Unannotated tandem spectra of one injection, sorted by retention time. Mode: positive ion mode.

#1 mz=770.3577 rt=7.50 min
Major (over 20%): 281.161, 291.136, 299.160, 309.148, 327.160, 341.171, 369.168, 387.179, 429.193, 471.235, 489.232, 531.261, 591.280, 693.316 | Moderate (5 to 20%): 263.142, 411.173, 633.305, 770.362

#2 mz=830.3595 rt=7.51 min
Major (over 20%): 106.029, 124.041, 263.144, 281.153, 309.152, 327.161, 341.172, 432.178, 450.184, 608.288, 668.316, 668.326, 728.329, 770.339, 830.365 | Moderate (5 to 20%): 520.229, 538.248, 682.328

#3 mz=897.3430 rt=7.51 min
Major (over 20%): 106.031, 124.039, 293.153, 897.342 | Moderate (5 to 20%): 247.151, 265.160, 275.137, 283.167, 311.162, 416.194, 552.240, 584.262, 612.251, 672.274, 732.300 | Minor (up to 5%): 124.069, 466.230, 630.256

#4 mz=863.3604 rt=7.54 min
Major (over 20%): 124.039, 863.358 | Moderate (5 to 20%): 106.027, 159.077, 281.149, 293.156, 311.163, 327.158, 518.248, 578.271 | Minor (up to 5%): 265.164, 275.141, 325.176, 434.192, 476.198, 680.296, 740.332, 804.344

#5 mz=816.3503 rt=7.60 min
Major (over 20%): 124.039, 281.149, 291.136, 309.151, 327.160, 432.172, 714.311, 715.314, 756.325, 757.316, 816.348 | Moderate (5 to 20%): 135.078, 510.204, 534.250, 594.258, 612.286, 654.284, 757.359

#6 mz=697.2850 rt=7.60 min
Major (over 20%): 124.039, 125.096, 293.154, 311.163, 413.192, 432.196, 492.208 | Moderate (5 to 20%): 159.107, 177.094, 220.134, 235.112, 237.118, 239.130, 265.150, 309.163, 325.180, 371.222, 476.205

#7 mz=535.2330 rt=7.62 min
Major (over 20%): 147.043, 265.250, 287.050, 311.166, 339.283, 357.301 | Moderate (5 to 20%): 121.104, 133.100, 173.135, 185.110, 211.150, 225.098, 238.141, 241.165, 247.238, 265.174, 283.253, 501.373

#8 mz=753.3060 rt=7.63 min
Major (over 20%): 105.034, 124.039, 291.137, 309.147, 311.165, 413.177, 736.274 | Moderate (5 to 20%): 106.029, 228.063, 263.141, 281.153, 283.168, 293.153, 353.172, 371.185, 432.181, 515.263, 737.276

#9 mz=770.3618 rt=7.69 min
Major (over 20%): 281.154, 291.138, 299.164, 309.147, 327.158, 341.176, 369.166, 387.179, 429.196, 471.237, 531.256, 591.285, 693.308, 770.360 | Moderate (5 to 20%): 263.140, 411.186, 489.244, 633.286

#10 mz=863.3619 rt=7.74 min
Major (over 20%): 124.039, 863.361 | Moderate (5 to 20%): 106.028, 265.158, 293.153, 311.166, 416.183, 578.276, 638.299, 740.327 | Minor (up to 5%): 283.167, 434.192, 466.221, 494.217, 518.259, 536.263, 596.282, 698.315

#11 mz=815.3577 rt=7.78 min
Major (over 20%): 105.033, 171.115, 265.158, 266.159, 283.167, 293.154, 294.155, 311.164, 312.163, 354.176, 371.183, 372.185, 431.206, 432.212, 433.200, 553.253, 554.246, 676.282

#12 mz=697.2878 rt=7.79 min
Major (over 20%): 105.033, 106.032, 124.039, 293.148, 311.161, 353.175, 435.193, 435.200 | Moderate (5 to 20%): 125.043, 125.098, 228.066, 265.158, 275.145, 283.167, 294.157, 312.169, 416.190, 434.196

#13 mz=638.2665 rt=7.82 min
Major (over 20%): 105.033, 187.145, 283.178, 293.149, 311.165, 351.162, 353.172, 393.168, 455.185, 515.202, 516.212 | Moderate (5 to 20%): 125.098, 187.135, 263.138, 275.146, 293.173, 295.166, 352.158

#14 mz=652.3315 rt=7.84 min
Major (over 20%): 187.073, 265.159, 283.166, 293.153, 301.177, 311.163, 329.171, 371.187, 515.266 | Moderate (5 to 20%): 85.065, 237.162, 255.170, 265.105, 312.166, 325.179, 335.110, 395.220, 575.279

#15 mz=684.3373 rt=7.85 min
Major (over 20%): 105.034, 281.155, 309.147 | Moderate (5 to 20%): 113.095, 157.065, 175.076, 223.108, 239.106, 253.159, 263.140, 267.134, 279.139, 291.136, 310.151, 327.160, 351.157, 369.169, 431.189

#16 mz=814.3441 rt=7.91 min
Major (over 20%): 105.033, 265.158, 283.166, 293.154, 311.163, 329.173, 371.186, 431.204, 433.202, 553.242, 675.281 | Moderate (5 to 20%): 171.116, 312.164, 353.179, 389.193, 415.187, 493.220, 554.248

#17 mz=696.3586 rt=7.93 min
Major (over 20%): 105.033, 124.039, 267.173, 277.159, 285.182, 295.168, 337.179, 355.190, 434.197 | Moderate (5 to 20%): 106.029, 249.163, 293.154, 311.164, 313.179, 397.199, 415.203, 499.266, 679.275

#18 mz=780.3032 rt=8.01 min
Major (over 20%): 105.033, 124.039, 293.155, 311.165, 434.199, 452.200, 494.212, 658.261, 780.303 | Moderate (5 to 20%): 106.028, 187.073, 265.158, 283.166, 416.195, 538.222, 598.241, 616.253, 659.263

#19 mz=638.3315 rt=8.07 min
Major (over 20%): 293.152, 311.163, 353.174 | Moderate (5 to 20%): 173.097, 265.156, 275.142, 283.167, 294.156, 354.176 | Minor (up to 5%): 145.101, 187.109, 241.118, 251.143, 312.165, 329.169, 335.163, 371.184, 431.207

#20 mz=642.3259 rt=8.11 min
Major (over 20%): 189.091, 249.112, 285.181, 295.171, 313.177, 503.261 | Moderate (5 to 20%): 123.079, 147.079, 161.097, 171.080, 173.095, 217.085, 267.173, 337.164, 355.192, 383.222, 401.228, 504.264

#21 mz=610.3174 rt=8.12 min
Major (over 20%): 325.160, 337.161, 355.171 | Moderate (5 to 20%): 107.088, 145.100, 233.098, 247.144, 263.144, 265.158, 275.140, 293.152, 307.152, 309.164, 311.171, 326.171, 327.175, 354.166, 356.175

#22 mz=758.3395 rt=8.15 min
Major (over 20%): 105.033, 203.070, 245.080, 281.153, 299.164, 309.147, 313.181, 327.158, 341.172, 369.169, 387.180, 429.191, 457.219, 517.241, 559.253, 619.274, 681.296, 758.339

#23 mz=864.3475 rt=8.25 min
Major (over 20%): 105.033, 106.030, 124.039, 263.143, 281.153, 291.137, 309.148, 327.160, 432.181, 642.271, 702.288, 762.311, 804.322, 805.327, 864.344 | Moderate (5 to 20%): 341.173, 404.185, 554.216

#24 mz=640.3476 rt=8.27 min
Major (over 20%): 293.152, 311.164, 353.174 | Moderate (5 to 20%): 265.160, 275.143, 294.157, 312.165, 354.179 | Minor (up to 5%): 97.064, 145.099, 213.128, 223.113, 247.145, 283.166, 295.165, 353.242, 371.182, 431.203

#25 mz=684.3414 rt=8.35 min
Major (over 20%): 281.154, 291.137, 309.149, 327.159 | Moderate (5 to 20%): 105.034, 163.075, 191.070, 263.143, 267.136, 310.151, 328.162, 351.158, 369.168, 407.221, 425.231, 431.184, 449.194 | Minor (up to 5%): 239.141

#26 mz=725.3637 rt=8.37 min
Major (over 20%): 105.034, 124.039, 203.069, 241.119, 281.152, 299.162, 300.182, 309.143, 310.145, 327.160, 328.156, 343.148, 369.175, 425.228, 485.243, 486.264, 545.276, 725.364

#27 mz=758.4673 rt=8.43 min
Major (over 20%): 301.164, 335.257, 561.376 | Moderate (5 to 20%): 193.119, 211.137, 261.218, 285.168, 302.168, 336.261, 527.368, 562.383, 579.384 | Minor (up to 5%): 145.104, 227.125, 229.142, 267.156, 270.308, 277.221

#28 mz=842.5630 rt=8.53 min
Major (over 20%): 229.142, 335.257, 489.352, 529.388, 609.454, 627.460 | Moderate (5 to 20%): 227.126, 261.221, 269.173, 275.198, 309.206, 336.259, 349.235, 367.244, 507.366, 530.387, 569.417, 628.456

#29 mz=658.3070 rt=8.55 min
Major (over 20%): 124.039, 283.171, 293.150, 311.162, 329.173 | Moderate (5 to 20%): 105.033, 159.078, 165.092, 265.161, 279.177, 287.164, 294.156, 297.181, 301.182, 312.162, 434.189, 519.251, 536.262

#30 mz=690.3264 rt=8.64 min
Major (over 20%): 105.034, 281.152, 309.147, 327.159 | Moderate (5 to 20%): 163.074, 191.069, 239.142, 259.133, 263.141, 267.138, 291.139, 299.160, 310.149, 328.162, 345.166, 411.215, 533.249 | Minor (up to 5%): 413.175

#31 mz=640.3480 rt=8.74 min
Major (over 20%): 293.152, 311.162, 353.174 | Moderate (5 to 20%): 265.157, 275.141, 294.157, 354.177, 371.184, 431.203 | Minor (up to 5%): 187.110, 223.111, 241.122, 251.140, 283.169, 312.167, 335.165, 407.219

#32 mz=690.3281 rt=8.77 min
Major (over 20%): 105.033, 281.152, 309.147, 327.158 | Moderate (5 to 20%): 163.076, 191.069, 239.142, 241.121, 263.141, 267.135, 291.138, 299.163, 328.159, 345.169, 411.214, 431.182, 533.252 | Minor (up to 5%): 310.150

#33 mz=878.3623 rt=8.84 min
Major (over 20%): 124.039, 297.184, 315.195, 431.280, 818.331 | Moderate (5 to 20%): 159.078, 187.112, 253.158, 269.186, 279.175, 309.145, 316.196, 327.158, 413.269, 716.300, 776.319, 777.323, 819.332

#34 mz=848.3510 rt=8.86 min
Major (over 20%): 105.033, 106.028, 124.039, 265.158, 293.153, 311.161, 538.221, 556.230, 626.273, 686.290, 728.306, 746.315, 788.326, 789.332, 848.344 | Moderate (5 to 20%): 416.183, 668.280, 747.323

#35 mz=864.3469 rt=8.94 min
Major (over 20%): 105.034, 124.039, 309.145, 327.158, 554.222, 702.288, 762.311, 763.317, 804.321, 805.329, 864.344 | Moderate (5 to 20%): 106.029, 281.151, 299.164, 432.182, 642.265, 660.276, 744.301

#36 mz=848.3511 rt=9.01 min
Major (over 20%): 105.033, 106.029, 124.039, 265.157, 283.169, 293.152, 311.163, 416.186, 538.219, 556.228, 626.273, 686.294, 728.305, 746.313, 788.328, 789.331, 848.347 | Moderate (5 to 20%): 275.144

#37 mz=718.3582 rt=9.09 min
Major (over 20%): 281.151, 309.146, 327.158 | Moderate (5 to 20%): 105.033, 163.074, 223.108, 263.141, 267.135, 291.137, 310.151, 328.163, 345.167, 567.238 | Minor (up to 5%): 191.067, 239.141, 253.155, 299.162, 445.201

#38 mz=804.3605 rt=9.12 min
Major (over 20%): 124.038, 267.173, 277.158, 295.168, 804.358 | Moderate (5 to 20%): 106.029, 249.161, 285.181, 337.176, 365.214, 400.190, 418.202, 536.240, 544.270, 551.257, 554.254, 624.298, 744.336

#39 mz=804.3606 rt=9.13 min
Major (over 20%): 124.039, 267.173, 277.155, 295.165, 804.357 | Moderate (5 to 20%): 106.027, 249.164, 285.186, 311.170, 314.342, 418.205, 536.240, 544.266, 554.247, 564.263, 624.293, 656.282, 744.329

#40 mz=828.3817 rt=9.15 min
Major (over 20%): 124.038, 293.152, 311.161, 336.322, 518.253, 606.304, 666.327, 726.346, 768.355, 769.357, 828.387 | Moderate (5 to 20%): 106.028, 265.159, 416.184, 434.195, 648.308, 708.332, 727.347

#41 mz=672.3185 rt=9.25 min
Major (over 20%): 105.033, 124.039, 283.168, 311.163, 329.173 | Moderate (5 to 20%): 106.031, 165.090, 228.065, 241.157, 265.157, 269.152, 287.163, 293.151, 312.167, 330.176, 434.195, 550.278, 556.234

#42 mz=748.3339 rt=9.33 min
Major (over 20%): 105.033, 283.168, 311.163, 385.198, 609.266, 610.271 | Moderate (5 to 20%): 187.075, 215.070, 265.156, 293.151, 329.172, 353.173, 371.186, 403.209, 427.212, 445.222, 487.231, 549.242

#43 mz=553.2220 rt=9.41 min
Major (over 20%): 105.033, 263.142, 291.135, 309.145 | Moderate (5 to 20%): 93.070, 105.066, 221.135, 235.148, 239.106, 239.141, 245.127, 249.124, 267.136, 273.124, 281.148, 295.163, 431.182, 553.224

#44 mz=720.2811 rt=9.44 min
Major (over 20%): 124.039, 293.152 | Moderate (5 to 20%): 105.033, 106.029, 159.079, 181.121, 265.158, 275.141, 310.150, 311.162, 327.155, 328.160, 415.186, 538.217, 720.274 | Minor (up to 5%): 125.041, 309.145, 416.183

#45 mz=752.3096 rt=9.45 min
Major (over 20%): 105.033, 157.065, 239.106, 281.152, 291.136, 309.148, 413.170, 431.183 | Moderate (5 to 20%): 175.072, 195.110, 223.113, 253.158, 263.141, 279.102, 279.135, 310.150, 327.157, 553.217

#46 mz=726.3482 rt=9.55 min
Major (over 20%): 105.033, 281.151, 291.136, 309.146, 351.159 | Moderate (5 to 20%): 118.085, 157.064, 195.116, 217.086, 239.111, 263.142, 267.136, 292.139, 310.147, 327.159, 369.167, 413.167, 431.183

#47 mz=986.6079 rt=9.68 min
Major (over 20%): 269.172, 335.255, 349.233, 529.388, 609.443, 627.461 | Moderate (5 to 20%): 133.098, 255.162, 257.185, 261.217, 269.215, 275.203, 336.263, 350.240, 367.247, 515.369, 533.379, 547.391

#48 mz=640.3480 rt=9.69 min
Major (over 20%): 293.152, 311.164, 353.174 | Moderate (5 to 20%): 133.064, 175.112, 265.159, 267.135, 275.142, 283.169, 294.154, 329.168, 335.161, 354.176, 371.185, 431.207 | Minor (up to 5%): 107.048, 223.110, 312.170

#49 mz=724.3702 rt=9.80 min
Major (over 20%): 124.039, 281.152, 309.145, 327.159, 432.177, 450.188, 548.264, 724.367 | Moderate (5 to 20%): 71.086, 135.080, 239.103, 239.140, 291.133, 328.163, 451.191, 549.266, 566.268, 608.280

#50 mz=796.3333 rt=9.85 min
Major (over 20%): 105.033, 265.157, 283.167, 311.161, 535.230, 657.262 | Moderate (5 to 20%): 187.073, 219.100, 237.160, 247.097, 279.122, 293.153, 301.177, 307.114, 343.188, 387.193, 507.238, 658.269

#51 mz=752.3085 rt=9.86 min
Major (over 20%): 105.033, 281.152, 291.137, 309.147, 327.157, 413.172, 431.185 | Moderate (5 to 20%): 211.112, 263.141, 267.136, 310.153, 369.169 | Minor (up to 5%): 163.074, 191.069, 235.149, 239.103, 249.127, 292.137

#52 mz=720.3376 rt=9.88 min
Major (over 20%): 105.033, 121.027, 181.121, 281.153, 309.147, 327.156 | Moderate (5 to 20%): 163.075, 225.053, 241.126, 263.145, 267.134, 291.135, 299.168, 310.153, 328.160, 431.178, 447.179, 569.219

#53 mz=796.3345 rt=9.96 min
Major (over 20%): 105.033, 187.075, 265.157, 283.168, 293.151, 307.115, 311.162, 387.194, 535.232, 657.265, 658.270 | Moderate (5 to 20%): 237.163, 247.095, 323.125, 343.189, 385.196, 415.189, 507.238

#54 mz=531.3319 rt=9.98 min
Major (over 20%): 267.172, 277.158, 295.167, 313.177, 397.233, 411.250 | Moderate (5 to 20%): 213.126, 217.122, 225.126, 239.142, 249.159, 253.120, 253.156, 285.181, 296.169, 314.179, 379.225, 393.242

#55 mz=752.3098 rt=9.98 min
Major (over 20%): 105.033, 263.142, 281.153, 291.137, 309.148, 327.157, 413.172, 431.183 | Moderate (5 to 20%): 191.069, 267.135, 292.140, 310.150, 369.167, 385.176, 414.177, 432.188, 449.192, 553.219

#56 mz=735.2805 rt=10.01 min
Major (over 20%): 105.033, 281.152, 309.149, 413.176 | Moderate (5 to 20%): 105.058, 135.118, 195.097, 195.116, 249.131, 263.145, 265.155, 283.168, 291.139, 327.158, 431.178, 449.196 | Minor (up to 5%): 239.141, 595.242

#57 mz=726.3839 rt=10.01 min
Major (over 20%): 105.033, 281.152, 291.135, 309.148, 431.183 | Moderate (5 to 20%): 195.117, 239.104, 253.116, 253.160, 263.145, 267.136, 269.170, 310.152, 327.158, 369.168, 393.203, 413.176, 589.284

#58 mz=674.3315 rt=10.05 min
Major (over 20%): 105.032, 265.157, 283.169, 293.152, 311.162 | Moderate (5 to 20%): 85.065, 159.079, 189.091, 225.125, 237.128, 239.103, 247.147, 251.141, 275.142, 312.163, 329.173, 415.189, 433.199

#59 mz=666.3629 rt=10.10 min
Major (over 20%): 124.038, 311.162, 329.170, 434.191, 550.279 | Moderate (5 to 20%): 71.086, 147.081, 165.090, 189.125, 191.069, 269.154, 283.165, 287.158, 293.152, 551.285 | Minor (up to 5%): 135.079, 435.192, 532.257

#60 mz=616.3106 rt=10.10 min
Major (over 20%): 349.104, 381.133, 497.212 | Moderate (5 to 20%): 350.110, 382.141, 483.198 | Minor (up to 5%): 71.085, 99.081, 275.108, 291.104, 319.095, 321.107, 322.116, 337.148, 339.128, 381.180, 484.202, 498.225

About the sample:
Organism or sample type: Euphorbia cyparissias
Instrument: Maxis II q-TOF
Preparation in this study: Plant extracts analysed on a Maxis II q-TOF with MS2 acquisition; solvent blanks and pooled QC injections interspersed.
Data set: Various plant parts
